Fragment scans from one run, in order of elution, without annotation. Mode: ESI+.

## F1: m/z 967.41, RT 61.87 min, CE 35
mz <- c(466.68, 813.13, 823.14, 848.65, 948.70)
i <- c(16, 24, 56, 41, 100)

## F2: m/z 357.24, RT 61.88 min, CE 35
mz <- c(134.97, 161.30, 169.22, 175.05, 225.18, 245.49, 297.01, 315.44, 316.23, 321.33, 339.24)
i <- c(5, 2, 3, 4, 3, 2, 5, 5, 2, 6, 100)

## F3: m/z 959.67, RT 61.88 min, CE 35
mz <- c(699.03, 864.24)
i <- c(41, 100)

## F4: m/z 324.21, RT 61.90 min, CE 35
mz <- c(212.16, 268.18)
i <- c(3, 100)

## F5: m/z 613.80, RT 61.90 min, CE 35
mz <- c(300.87, 594.95, 596.68, 613.89)
i <- c(15, 62, 15, 100)

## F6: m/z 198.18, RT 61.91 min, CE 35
mz <- c(81.20, 83.02, 85.96, 96.83, 99.88, 107.01, 109.11, 110.03, 111.00, 113.82, 125.09, 127.80, 139.22, 180.12)
i <- c(23, 55, 28, 100, 77, 76, 36, 16, 37, 33, 34, 17, 26, 28)

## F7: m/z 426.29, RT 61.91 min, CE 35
mz <- c(131.60, 202.27, 281.29, 334.02, 339.55, 408.18, 409.18)
i <- c(55, 48, 11, 67, 25, 100, 24)

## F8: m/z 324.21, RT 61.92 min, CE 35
mz <- c(268.13)
i <- c(100)

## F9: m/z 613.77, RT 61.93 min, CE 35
mz <- c(303.26, 350.94, 379.06, 396.96, 398.92, 473.24, 500.44, 532.49, 538.37, 567.43, 571.70, 596.09, 596.81, 613.82)
i <- c(13, 45, 46, 26, 46, 52, 45, 35, 14, 61, 100, 37, 25, 56)

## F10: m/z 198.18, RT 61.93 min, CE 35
mz <- c(68.96, 78.88, 80.98, 83.01, 92.91, 97.08, 99.84, 106.90, 111.00, 114.06, 120.98, 156.25, 156.94, 180.23)
i <- c(23, 22, 52, 100, 25, 45, 21, 40, 44, 65, 73, 41, 27, 46)

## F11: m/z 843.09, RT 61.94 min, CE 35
mz <- c(612.33, 825.77)
i <- c(57, 100)

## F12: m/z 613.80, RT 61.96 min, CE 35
mz <- c(266.57, 560.72, 567.19, 595.54, 596.52)
i <- c(100, 24, 47, 37, 38)

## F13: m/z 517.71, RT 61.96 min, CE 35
mz <- c(199.24, 226.16, 239.16, 270.20, 327.39, 349.40, 369.32, 395.11, 441.04, 499.02, 500.23, 505.50)
i <- c(21, 46, 27, 93, 41, 45, 27, 77, 27, 15, 23, 100)

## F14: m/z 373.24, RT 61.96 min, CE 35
mz <- c(118.97, 164.75, 214.58, 253.30, 269.33, 275.06, 279.09, 310.43, 313.60, 337.26, 345.03, 354.58, 355.39, 356.50)
i <- c(16, 9, 38, 13, 11, 11, 57, 19, 14, 44, 13, 10, 100, 38)

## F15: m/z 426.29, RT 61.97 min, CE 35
mz <- c(237.26, 265.58, 368.27, 385.34, 398.60, 401.08, 408.25)
i <- c(41, 100, 24, 74, 63, 40, 61)

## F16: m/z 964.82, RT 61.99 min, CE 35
mz <- c(643.55, 658.05, 854.05, 894.87, 920.92)
i <- c(100, 29, 14, 30, 56)

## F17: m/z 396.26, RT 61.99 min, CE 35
mz <- c(251.04, 264.34, 295.44, 325.31, 335.24, 337.45, 338.22, 351.26, 352.31, 353.19, 364.66, 368.17, 378.39, 379.50)
i <- c(14, 26, 13, 19, 12, 22, 35, 93, 27, 14, 15, 15, 100, 34)

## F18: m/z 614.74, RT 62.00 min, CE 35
mz <- c(223.37, 368.22, 383.44, 430.08, 439.04, 540.47, 572.88, 579.51, 582.28, 587.08, 592.86, 595.95, 597.47, 615.04)
i <- c(17, 34, 38, 13, 12, 48, 13, 17, 39, 28, 100, 76, 51, 76)

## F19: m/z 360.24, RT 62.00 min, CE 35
mz <- c(189.33, 196.98, 237.12, 246.27, 252.19, 261.39, 271.16, 289.24, 311.14, 319.13, 325.08, 328.77, 341.65, 342.36)
i <- c(21, 25, 21, 21, 23, 20, 19, 33, 22, 21, 39, 29, 43, 100)

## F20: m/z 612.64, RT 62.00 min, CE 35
mz <- c(301.39, 309.14, 410.39, 417.46, 426.97, 481.10, 553.50, 567.54, 568.17, 569.21, 571.45, 575.70, 594.18, 595.31)
i <- c(11, 16, 11, 42, 42, 8, 25, 35, 22, 24, 39, 45, 100, 42)

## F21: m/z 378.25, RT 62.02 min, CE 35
mz <- c(161.22, 190.64, 191.26, 211.27, 225.05, 257.19, 272.91, 273.67, 290.19, 309.30, 342.84, 360.06, 361.15, 368.90)
i <- c(16, 15, 12, 16, 20, 10, 24, 23, 17, 27, 21, 9, 100, 11)

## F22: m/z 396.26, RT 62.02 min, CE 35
mz <- c(133.00, 221.57, 278.23, 335.39, 337.56, 360.81, 373.78, 377.99, 378.61, 379.26)
i <- c(42, 33, 32, 37, 17, 21, 86, 40, 100, 20)

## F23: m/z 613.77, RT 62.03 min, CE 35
mz <- c(267.17, 276.03, 294.06, 446.22, 538.80)
i <- c(36, 28, 76, 100, 49)

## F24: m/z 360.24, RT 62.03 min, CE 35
mz <- c(139.08, 230.96, 251.29, 265.89, 271.29, 275.40, 289.21, 301.07, 307.24, 311.14, 315.12, 324.94, 342.02, 342.95)
i <- c(32, 23, 32, 22, 27, 47, 30, 28, 77, 67, 25, 100, 86, 61)

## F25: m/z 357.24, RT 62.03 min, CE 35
mz <- c(182.89, 208.91, 228.89, 245.43, 265.36, 299.19, 301.12, 315.95, 321.22, 322.47, 333.71, 339.31, 347.48, 348.29)
i <- c(3, 5, 3, 4, 5, 2, 6, 15, 2, 2, 2, 100, 7, 4)

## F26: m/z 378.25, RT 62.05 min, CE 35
mz <- c(111.09, 116.86, 123.09, 171.02, 225.01, 278.22, 289.26, 311.39, 324.80, 329.24, 342.66, 360.20, 360.96, 363.31)
i <- c(26, 21, 20, 82, 20, 14, 26, 23, 29, 38, 95, 100, 21, 77)

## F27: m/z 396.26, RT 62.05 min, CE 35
mz <- c(127.00, 136.96, 181.68, 184.21, 217.24, 227.97, 263.28, 335.16, 336.42, 340.03, 347.34, 360.53, 378.12, 379.19)
i <- c(16, 5, 25, 13, 9, 14, 5, 15, 18, 22, 12, 75, 100, 69)

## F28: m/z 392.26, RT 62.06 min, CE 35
mz <- c(149.02, 149.87, 166.91, 168.15, 176.99, 181.16, 196.71, 279.68, 283.07, 290.20, 343.33, 356.76, 374.38, 375.10)
i <- c(100, 19, 19, 33, 26, 20, 21, 46, 23, 30, 20, 20, 75, 22)

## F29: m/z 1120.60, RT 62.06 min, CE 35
mz <- c(402.20, 966.79, 990.12)
i <- c(16, 100, 15)

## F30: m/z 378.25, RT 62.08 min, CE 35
mz <- c(137.18, 145.11, 147.12, 167.10, 201.10, 207.29, 211.11, 297.61, 325.38, 341.67, 342.81, 347.25, 359.85, 361.99)
i <- c(21, 66, 31, 48, 42, 35, 40, 22, 24, 20, 79, 33, 100, 65)

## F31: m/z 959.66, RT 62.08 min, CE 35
mz <- c(525.66, 528.39, 705.41)
i <- c(17, 100, 14)

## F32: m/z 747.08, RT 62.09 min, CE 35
mz <- c(392.19, 651.05, 701.27, 711.23, 728.68, 747.05)
i <- c(18, 32, 100, 45, 68, 15)

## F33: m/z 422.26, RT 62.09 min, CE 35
mz <- c(132.97, 150.78, 176.96, 256.98, 265.19, 319.61, 322.14, 337.50, 353.48, 359.14, 368.01, 369.31, 386.98, 405.25)
i <- c(88, 45, 39, 38, 100, 44, 40, 41, 91, 38, 61, 32, 37, 62)

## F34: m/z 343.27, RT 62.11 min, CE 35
mz <- c(249.16, 283.36, 307.11, 325.28)
i <- c(3, 2, 4, 100)

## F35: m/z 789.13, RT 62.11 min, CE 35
mz <- c(660.54, 753.25)
i <- c(100, 73)

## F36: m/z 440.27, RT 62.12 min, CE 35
mz <- c(171.13, 353.31, 376.67, 380.46)
i <- c(37, 77, 37, 100)

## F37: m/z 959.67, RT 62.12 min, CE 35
mz <- c(869.41, 942.66)
i <- c(100, 62)

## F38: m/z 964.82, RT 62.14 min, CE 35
mz <- c(650.26, 673.86)
i <- c(65, 100)

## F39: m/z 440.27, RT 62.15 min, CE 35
mz <- c(219.21, 362.34, 387.10, 421.87)
i <- c(60, 23, 28, 100)

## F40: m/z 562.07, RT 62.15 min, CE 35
mz <- c(309.24, 324.32, 354.29, 384.60, 398.56, 421.37, 441.17, 459.41, 501.85, 503.30, 524.09, 525.38, 543.84, 552.64)
i <- c(40, 15, 39, 14, 21, 23, 18, 26, 20, 37, 16, 26, 100, 19)

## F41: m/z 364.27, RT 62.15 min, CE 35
mz <- c(123.02, 181.17, 219.16, 229.25, 241.15, 271.02, 311.02, 315.07, 318.32, 328.25, 328.91, 333.02, 346.39, 347.26)
i <- c(19, 10, 7, 7, 10, 7, 7, 22, 12, 13, 33, 18, 100, 13)

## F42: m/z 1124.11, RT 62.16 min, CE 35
mz <- c(373.26, 975.26)
i <- c(36, 100)

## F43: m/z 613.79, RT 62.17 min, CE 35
mz <- c(221.20, 337.17, 351.47, 441.18, 482.37, 498.91, 553.48, 554.47, 567.98, 568.69, 577.72, 578.55, 596.17, 599.75)
i <- c(87, 31, 54, 45, 100, 30, 37, 28, 29, 58, 20, 20, 44, 27)

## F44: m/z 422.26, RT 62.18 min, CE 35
mz <- c(227.11, 239.04, 283.23, 297.26, 319.32, 337.22, 354.64, 355.27, 362.33, 363.33, 387.00, 390.61, 404.73, 405.54)
i <- c(37, 31, 21, 35, 67, 100, 23, 27, 15, 21, 42, 84, 86, 42)

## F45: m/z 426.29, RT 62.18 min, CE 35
mz <- c(190.66, 228.05, 255.24, 340.45, 380.25, 395.24, 398.58, 405.40, 408.26, 409.24, 416.74)
i <- c(9, 19, 18, 87, 26, 6, 31, 100, 42, 19, 40)

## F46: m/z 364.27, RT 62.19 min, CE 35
mz <- c(141.42, 175.36, 185.16, 214.60, 227.45, 289.14, 309.84, 314.89, 320.15, 328.61, 346.44, 347.34)
i <- c(46, 40, 30, 27, 25, 32, 25, 37, 100, 25, 57, 50)

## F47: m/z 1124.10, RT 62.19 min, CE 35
mz <- c(427.13, 891.39)
i <- c(59, 100)

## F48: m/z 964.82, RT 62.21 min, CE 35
mz <- c(295.46, 532.06)
i <- c(100, 72)

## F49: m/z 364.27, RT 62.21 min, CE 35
mz <- c(110.84, 122.94, 147.06, 167.15, 168.85, 172.08, 237.01, 277.25, 297.32, 318.96, 321.64, 328.70, 346.57, 347.39)
i <- c(27, 39, 28, 29, 27, 36, 36, 37, 28, 30, 41, 74, 100, 26)

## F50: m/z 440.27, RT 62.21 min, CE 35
mz <- c(132.91, 217.25, 248.17, 298.42, 324.91, 340.42, 353.41, 410.47, 422.60, 429.09)
i <- c(10, 44, 29, 44, 44, 43, 54, 18, 100, 13)

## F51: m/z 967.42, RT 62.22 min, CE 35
mz <- c(908.00, 910.71, 932.61, 949.34, 950.34)
i <- c(100, 74, 10, 42, 32)

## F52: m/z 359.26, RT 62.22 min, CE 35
mz <- c(128.35, 133.11, 251.10, 255.13, 265.44, 274.37, 288.21, 292.38, 295.32, 315.36, 323.29, 333.11, 341.28)
i <- c(13, 3, 10, 7, 3, 5, 5, 2, 12, 3, 31, 7, 100)

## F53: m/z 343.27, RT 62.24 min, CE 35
mz <- c(121.11, 143.99, 146.96, 211.42, 274.10, 290.27, 302.11, 307.33, 323.39, 324.47, 325.28)
i <- c(4, 2, 3, 2, 4, 3, 3, 4, 2, 5, 100)

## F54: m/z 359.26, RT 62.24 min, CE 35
mz <- c(120.72, 201.09, 238.14, 251.64, 274.24, 283.55, 324.43, 341.40, 342.11)
i <- c(13, 8, 7, 28, 9, 11, 17, 100, 15)

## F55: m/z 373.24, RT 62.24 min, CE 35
mz <- c(169.27, 211.52, 265.05, 279.22, 285.50, 292.42, 297.53, 299.26, 324.03, 327.16, 336.75, 354.54, 355.33, 356.34)
i <- c(9, 9, 8, 18, 9, 8, 12, 8, 8, 28, 14, 18, 100, 13)

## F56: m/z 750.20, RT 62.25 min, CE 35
mz <- c(539.18, 601.67, 698.71, 701.37, 717.92, 731.82, 733.41)
i <- c(100, 25, 36, 20, 83, 22, 59)

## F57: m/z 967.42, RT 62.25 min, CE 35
mz <- c(481.32, 821.29, 870.20, 873.20, 908.37, 910.21, 921.03, 944.03, 967.37)
i <- c(12, 24, 77, 21, 19, 17, 58, 100, 33)

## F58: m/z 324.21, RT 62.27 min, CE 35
mz <- c(212.13, 268.27)
i <- c(3, 100)

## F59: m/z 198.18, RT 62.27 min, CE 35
mz <- c(78.89, 83.00, 86.11, 93.02, 95.08, 96.82, 100.08, 106.97, 111.00, 121.09, 128.06, 155.94, 156.96, 180.24)
i <- c(29, 100, 33, 36, 29, 74, 37, 51, 60, 85, 51, 37, 50, 64)

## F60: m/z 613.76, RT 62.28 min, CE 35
mz <- c(176.81, 194.92, 285.00, 359.23, 399.53, 427.39, 496.18, 534.24, 567.52, 568.45)
i <- c(24, 88, 26, 98, 45, 33, 48, 84, 100, 45)

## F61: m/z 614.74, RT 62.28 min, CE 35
mz <- c(380.78, 415.42, 460.21, 474.47, 538.70, 568.36, 569.05, 579.27, 595.83, 600.74)
i <- c(18, 43, 18, 71, 55, 100, 47, 27, 58, 28)

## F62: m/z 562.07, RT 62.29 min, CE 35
mz <- c(182.05, 233.01, 254.92, 301.35, 326.72, 368.89, 403.30, 459.46, 460.19, 483.20, 488.57, 516.33, 553.08, 559.54)
i <- c(28, 19, 26, 50, 24, 25, 37, 29, 22, 33, 26, 18, 100, 27)

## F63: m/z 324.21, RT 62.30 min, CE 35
mz <- c(268.13)
i <- c(100)

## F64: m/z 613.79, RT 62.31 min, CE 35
mz <- c(321.34, 322.33, 327.25, 329.22, 353.41, 381.22, 425.12, 448.24, 468.91, 487.01, 503.23, 515.56, 595.68, 596.36)
i <- c(40, 22, 24, 22, 19, 58, 30, 24, 17, 25, 34, 32, 100, 48)

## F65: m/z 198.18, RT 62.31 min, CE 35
mz <- c(81.01, 83.04, 93.04, 95.07, 96.82, 99.99, 106.91, 114.14, 120.99, 142.19, 156.82, 163.16, 177.54, 180.11)
i <- c(51, 100, 24, 31, 80, 28, 82, 37, 34, 25, 39, 45, 41, 80)

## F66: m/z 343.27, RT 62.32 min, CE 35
mz <- c(173.42, 215.13, 308.35, 325.29, 326.08, 343.23)
i <- c(2, 5, 3, 100, 7, 4)

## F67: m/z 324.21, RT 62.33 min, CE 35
mz <- c(268.15)
i <- c(100)

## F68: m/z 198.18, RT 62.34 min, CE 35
mz <- c(68.96, 71.94, 78.85, 81.02, 83.04, 85.92, 95.03, 96.94, 106.75, 120.87, 125.10, 152.06, 156.22, 180.07)
i <- c(30, 34, 39, 27, 91, 27, 85, 47, 51, 100, 50, 33, 88, 93)

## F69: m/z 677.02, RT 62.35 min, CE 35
mz <- c(262.74, 413.20, 460.37, 515.15, 600.30, 609.80, 640.46, 641.83, 658.51, 659.82)
i <- c(25, 22, 100, 57, 29, 22, 42, 57, 13, 51)

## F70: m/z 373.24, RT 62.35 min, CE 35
mz <- c(150.78, 157.05, 187.25, 200.98, 220.88, 231.21, 303.41, 323.98, 332.07, 337.22, 344.87, 353.05, 355.13, 356.12)
i <- c(29, 11, 14, 15, 10, 10, 10, 23, 13, 72, 15, 17, 100, 13)

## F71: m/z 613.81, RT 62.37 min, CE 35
mz <- c(334.25, 410.88, 512.32, 571.79, 572.65, 595.40, 596.09)
i <- c(21, 84, 53, 49, 54, 100, 91)

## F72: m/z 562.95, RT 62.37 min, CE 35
mz <- c(265.15, 277.15, 285.19, 357.56, 397.31, 401.22, 433.53, 449.02, 473.59, 489.24, 505.53, 544.58, 545.59, 553.51)
i <- c(17, 27, 30, 62, 24, 20, 35, 15, 46, 26, 15, 100, 43, 21)

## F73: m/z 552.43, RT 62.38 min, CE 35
mz <- c(458.94, 483.43, 499.29, 505.14, 506.92, 508.55, 535.86)
i <- c(18, 94, 24, 48, 26, 100, 22)

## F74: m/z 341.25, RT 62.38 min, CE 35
mz <- c(173.04, 231.02, 282.30, 283.33, 295.08, 299.01, 323.40)
i <- c(3, 3, 5, 8, 6, 2, 100)

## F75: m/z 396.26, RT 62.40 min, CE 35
mz <- c(159.13, 352.27, 378.12, 379.71, 384.37, 387.40)
i <- c(34, 77, 100, 21, 74, 71)

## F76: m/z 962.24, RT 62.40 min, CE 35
mz <- c(361.85, 833.95, 903.53)
i <- c(70, 100, 70)

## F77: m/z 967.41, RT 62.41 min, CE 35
mz <- c(425.86, 703.09, 892.35, 920.90, 948.62, 951.38)
i <- c(42, 69, 100, 87, 54, 21)

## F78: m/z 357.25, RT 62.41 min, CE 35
mz <- c(227.20, 243.02, 245.20, 263.17, 315.25, 315.91, 321.30, 339.29)
i <- c(2, 3, 4, 4, 3, 7, 15, 100)

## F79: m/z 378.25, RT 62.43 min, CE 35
mz <- c(138.81, 141.27, 144.94, 151.01, 157.00, 217.14, 245.23, 255.00, 279.06, 283.18, 329.28, 342.93, 360.14, 361.03)
i <- c(14, 11, 39, 10, 20, 12, 23, 44, 15, 11, 11, 24, 30, 100)

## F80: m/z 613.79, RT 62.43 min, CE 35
mz <- c(328.27, 368.81, 416.17, 423.25, 455.88, 499.18, 500.12, 513.29, 584.30, 595.77, 596.64)
i <- c(23, 89, 20, 23, 20, 12, 43, 60, 100, 33, 29)

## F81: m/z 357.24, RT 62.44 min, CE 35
mz <- c(151.01, 238.95, 245.29, 267.18, 269.31, 278.98, 315.98, 321.14, 339.32, 342.11, 357.05)
i <- c(3, 2, 3, 2, 5, 2, 12, 12, 100, 2, 5)

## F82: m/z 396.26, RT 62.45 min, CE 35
mz <- c(125.17, 137.01, 141.39, 214.31, 280.42, 293.42, 307.39, 335.55, 350.35, 351.22, 355.24, 361.14, 378.14, 379.40)
i <- c(9, 12, 10, 10, 18, 9, 8, 9, 15, 10, 11, 14, 100, 24)

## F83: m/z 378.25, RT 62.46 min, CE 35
mz <- c(115.00, 123.47, 136.91, 160.99, 234.66, 236.95, 249.21, 315.04, 317.12, 329.14, 337.23, 342.91, 360.34, 361.22)
i <- c(47, 53, 53, 42, 39, 61, 64, 50, 43, 64, 69, 63, 75, 100)

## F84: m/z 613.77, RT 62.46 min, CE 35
mz <- c(330.90, 565.14, 574.40, 596.21)
i <- c(26, 84, 100, 15)

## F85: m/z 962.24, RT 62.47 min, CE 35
mz <- c(833.68)
i <- c(100)

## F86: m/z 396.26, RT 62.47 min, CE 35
mz <- c(193.31, 310.10, 324.06, 342.22, 361.26, 364.89, 378.46)
i <- c(11, 7, 5, 9, 16, 24, 100)

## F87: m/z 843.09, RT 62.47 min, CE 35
mz <- c(843.49)
i <- c(100)

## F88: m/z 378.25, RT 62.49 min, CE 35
mz <- c(125.02, 141.15, 143.04, 151.05, 165.07, 181.19, 192.89, 195.14, 225.02, 323.98, 342.74, 347.02, 360.39, 361.29)
i <- c(11, 11, 13, 15, 13, 10, 21, 13, 10, 17, 100, 10, 30, 98)

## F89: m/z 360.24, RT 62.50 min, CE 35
mz <- c(151.23, 155.11, 163.08, 191.06, 235.76, 237.01, 249.40, 278.04, 289.41, 315.71, 328.81, 342.16)
i <- c(6, 6, 12, 18, 3, 4, 9, 7, 7, 22, 17, 100)

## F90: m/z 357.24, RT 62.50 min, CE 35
mz <- c(170.98, 245.35, 283.32, 310.83, 315.91, 321.35, 339.23)
i <- c(3, 4, 3, 2, 8, 10, 100)

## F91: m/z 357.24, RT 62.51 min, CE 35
mz <- c(136.97, 173.11, 197.35, 233.14, 245.29, 247.14, 251.31, 265.24, 301.10, 312.91, 323.50, 340.70, 341.31, 343.31)
i <- c(4, 7, 6, 3, 3, 3, 7, 7, 3, 3, 16, 6, 100, 4)

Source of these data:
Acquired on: LTQ-FT (Thermo Fisher Scientific)
Run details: blank injection
Dataset: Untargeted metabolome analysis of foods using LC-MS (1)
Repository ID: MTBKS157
